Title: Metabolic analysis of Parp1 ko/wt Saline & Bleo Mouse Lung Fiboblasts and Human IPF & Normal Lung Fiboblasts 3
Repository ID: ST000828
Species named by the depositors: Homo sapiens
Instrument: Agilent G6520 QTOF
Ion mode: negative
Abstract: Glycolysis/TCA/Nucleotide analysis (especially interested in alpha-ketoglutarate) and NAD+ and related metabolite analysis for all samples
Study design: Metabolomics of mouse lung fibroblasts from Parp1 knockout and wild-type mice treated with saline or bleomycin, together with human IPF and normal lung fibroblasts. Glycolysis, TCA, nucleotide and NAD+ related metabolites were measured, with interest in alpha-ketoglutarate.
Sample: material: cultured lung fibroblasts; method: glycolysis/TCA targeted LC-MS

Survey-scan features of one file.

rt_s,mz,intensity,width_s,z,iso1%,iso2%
11,858.985,7.9e2,9,-,-,-
11,187.098,5.1e2,13,-,-,-
12,234.004,4.9e2,12,-,-,-
13,183.002,1.1e3,8,-,-,-
13,116.073,7.2e2,7,-,-,-
13,194.908,5.0e2,8,-,-,-
14,269.246,7.7e2,40,-,-,-
14,435.081,7.4e2,28,-,-,-
14,156.993,5.3e2,11,-,-,-
15,340.995,6.2e2,8,-,-,-
17,298.997,9.0e2,17,-,-,-
17,210.929,5.8e2,17,-,-,-
18,253.218,1.2e3,7,-,-,-
18,345.008,6.2e2,9,-,-,-
18,271.083,6.0e2,9,-,-,-
18,173.007,5.8e2,10,-,-,-
18,242.213,5.5e2,7,-,-,-
18,158.124,5.0e2,9,-,-,-
19,417.072,7.3e2,14,-,-,-
19,194.903,5.8e2,9,-,-,-
19,449.100,5.5e2,22,-,-,-
19,262.059,5.2e2,14,-,-,-
20,150.935,1.2e3,35,-,-,-
20,183.005,1.1e3,17,-,-,-
20,208.936,1.1e3,11,-,-,-
20,242.173,6.7e2,10,-,-,-
20,429.004,6.0e2,14,-,-,-
20,316.060,5.6e2,13,-,-,-
21,942.004,5.1e2,25,-,-,-
21,250.037,5.0e2,13,-,-,-
22,150.932,8.9e2,11,-,-,-
22,725.501,7.0e2,13,-,-,-
22,116.072,5.7e2,9,-,-,-
22,135.895,5.6e2,15,-,-,-
22,158.080,5.1e2,23,-,-,-
24,271.086,5.9e2,11,-,-,-
25,152.932,8.0e2,6,-,-,-
26,258.921,5.9e2,18,-,-,-
26,211.064,5.4e2,36,-,-,-
26,503.963,5.1e2,6,-,-,-
27,305.017,1.0e3,16,-,-,-
27,223.020,9.7e2,21,-,-,-
27,1034.990,9.0e2,21,-,-,-
27,242.218,5.8e2,9,-,-,-
27,387.016,5.5e2,9,-,-,-
27,960.980,5.2e2,24,-,-,-
27,723.494,5.2e2,13,-,-,-
28,257.235,5.2e2,10,-,-,-
29,210.932,6.6e2,11,-,-,-
29,1062.027,6.5e2,12,-,-,-
29,242.176,6.1e2,12,-,-,-
30,263.052,1.2e3,30,-,-,-
30,299.001,7.4e2,16,-,-,-
30,293.176,5.2e2,23,-,-,-
30,340.996,5.0e2,11,-,-,-
32,311.169,8.3e2,21,-,-,-
32,968.990,7.1e2,12,-,-,-
32,280.982,6.3e2,7,-,-,-
32,1036.063,6.1e2,31,-,-,-
33,209.066,5.2e2,14,-,-,-
33,146.025,5.0e2,12,-,-,-
33,1080.013,4.9e2,18,-,-,-
34,235.180,9.4e2,27,-,-,-
34,152.935,8.6e2,30,-,-,-
35,279.234,6.5e2,17,-,-,-
35,286.102,5.1e2,43,-,-,-
36,311.167,8.7e2,68,-,-,-
36,481.960,6.2e2,9,-,-,-
36,768.530,5.2e2,12,-,-,-
37,757.981,8.4e2,30,-,-,-
37,249.975,5.4e2,31,-,-,-
39,1034.981,7.1e2,8,-,-,-
40,262.058,6.6e2,17,-,-,-
40,135.894,5.7e2,39,-,-,-
41,935.961,7.3e2,10,-,-,-
41,94.926,5.6e2,13,-,-,-
41,692.974,5.2e2,17,-,-,-
42,232.923,5.6e2,71,-,-,-
42,724.982,5.0e2,29,-,-,-
43,183.004,9.6e2,24,-,-,-
43,417.070,8.8e2,34,-,-,-
43,271.084,8.3e2,17,-,-,-
43,435.083,7.3e2,7,-,-,-
43,340.995,7.1e2,16,-,-,-
43,984.994,6.1e2,8,-,-,-
43,345.005,5.7e2,8,-,-,-
44,189.006,6.3e2,8,-,-,-
44,1036.054,6.1e2,8,-,-,-
44,1092.136,5.8e2,31,-,-,-
44,1010.020,5.5e2,28,-,-,-
46,257.238,5.2e2,27,-,-,-
48,235.178,1.1e3,59,-,-,-
48,274.049,8.6e2,22,-,-,-
49,250.037,7.4e2,9,-,-,-
49,142.020,6.6e2,24,-,-,-
49,116.928,6.0e2,53,-,-,-
49,195.811,5.1e2,9,-,-,-
49,449.101,4.9e2,15,-,-,-
50,258.922,6.5e2,11,-,-,-
52,897.018,9.4e2,40,-,-,-
52,935.962,6.7e2,3,-,-,-
52,201.037,6.5e2,22,-,-,-
52,481.968,6.3e2,6,-,-,-
52,94.924,5.7e2,21,-,-,-
52,197.063,5.2e2,17,-,-,-
53,174.990,9.1e2,25,-,-,-
54,194.906,9.6e2,44,-,-,-
54,152.936,7.2e2,8,-,-,-
55,151.051,7.4e2,27,-,-,-
55,684.595,5.8e2,69,-,-,-
55,173.957,5.7e2,13,-,-,-
55,187.098,5.6e2,29,-,-,-
56,1034.991,7.3e2,38,-,-,-
56,969.004,7.0e2,22,-,-,-
57,242.176,7.1e2,9,-,-,-
57,118.969,6.8e2,9,-,-,-
58,269.247,7.8e2,12,-,-,-
59,225.080,7.0e2,17,-,-,-
60,156.989,9.4e2,42,-,-,-
60,192.958,5.2e2,11,-,-,-
61,978.975,1.1e3,43,-,-,-
61,299.002,1.0e3,19,-,-,-
61,271.086,6.2e2,9,-,-,-
61,265.012,5.6e2,27,-,-,-
61,858.973,5.5e2,39,-,-,-
61,935.961,5.1e2,9,-,-,-
61,962.989,5.1e2,8,-,-,-
62,269.242,7.7e2,14,-,-,-
63,258.922,7.5e2,5,-,-,-
63,435.080,7.2e2,46,-,-,-
64,305.249,6.4e2,31,-,-,-
64,1036.061,5.5e2,25,-,-,-
64,209.069,5.1e2,9,-,-,-
65,724.486,6.7e2,22,-,-,-
66,177.036,5.8e2,6,-,-,-
67,286.103,6.0e2,20,-,-,-
67,250.040,5.5e2,29,-,-,-
68,263.049,1.1e3,10,-,-,-
68,417.073,6.8e2,9,-,-,-
69,274.052,1.2e3,35,-,-,-
69,340.994,7.0e2,17,-,-,-
69,173.958,5.5e2,14,-,-,-
70,146.024,5.2e2,9,-,-,-
71,723.484,6.1e2,13,-,-,-
72,156.990,9.1e2,15,-,-,-
72,345.087,6.6e2,7,-,-,-
72,768.530,5.9e2,20,-,-,-
73,279.232,7.2e2,31,-,-,-
74,271.083,8.1e2,18,-,-,-
74,417.070,7.6e2,39,-,-,-
74,209.065,7.3e2,23,-,-,-
74,606.991,5.6e2,6,-,-,-
74,282.249,5.2e2,13,-,-,-
75,271.088,6.1e2,19,-,-,-
75,387.015,5.4e2,18,-,-,-
75,242.218,5.1e2,10,-,-,-
76,999.019,9.3e2,43,-,-,-
76,113.020,7.1e2,31,-,-,-
76,1005.013,6.7e2,13,-,-,-
76,142.022,6.5e2,7,-,-,-
76,725.520,5.1e2,21,-,-,-
77,305.245,1.0e3,13,-,-,-
77,840.007,1.0e3,4,-,-,-
77,828.980,9.8e2,8,-,-,-
77,968.999,9.8e2,7,-,-,-
77,937.964,9.6e2,7,-,-,-
77,262.062,8.7e2,17,-,-,-
77,481.959,8.2e2,32,-,-,-
77,1092.139,7.8e2,10,-,-,-
77,303.235,7.0e2,14,-,-,-
77,942.005,6.5e2,35,-,-,-
77,503.968,6.0e2,24,-,-,-
77,1010.031,5.9e2,12,-,-,-
77,866.995,5.7e2,23,1,70,-
77,345.004,5.4e2,8,-,-,-
77,225.078,5.4e2,8,-,-,-
77,707.995,5.4e2,68,-,-,-
77,962.993,5.3e2,11,-,-,-
77,1006.984,5.0e2,34,-,-,-
77,756.986,5.0e2,12,-,-,-
78,258.916,7.4e2,7,-,-,-
78,316.057,5.1e2,10,-,-,-
80,265.145,6.9e2,9,-,-,-
81,876.999,5.1e2,13,-,-,-
82,828.990,7.8e2,41,-,-,-
82,249.974,5.1e2,24,-,-,-
83,978.977,1.1e3,115,-,-,-
83,242.176,8.0e2,25,-,-,-
83,211.066,5.7e2,10,-,-,-
83,1080.004,5.7e2,6,-,-,-
84,177.039,8.3e2,24,-,-,-
84,345.011,5.9e2,20,-,-,-
84,192.955,5.2e2,12,-,-,-
86,194.907,5.8e2,14,-,-,-
86,232.921,5.5e2,10,-,-,-
86,276.047,5.3e2,11,-,-,-
87,194.903,8.0e2,10,-,-,-
88,269.246,8.6e2,37,-,-,-
88,724.494,5.2e2,25,-,-,-
89,263.052,1.1e3,17,-,-,-
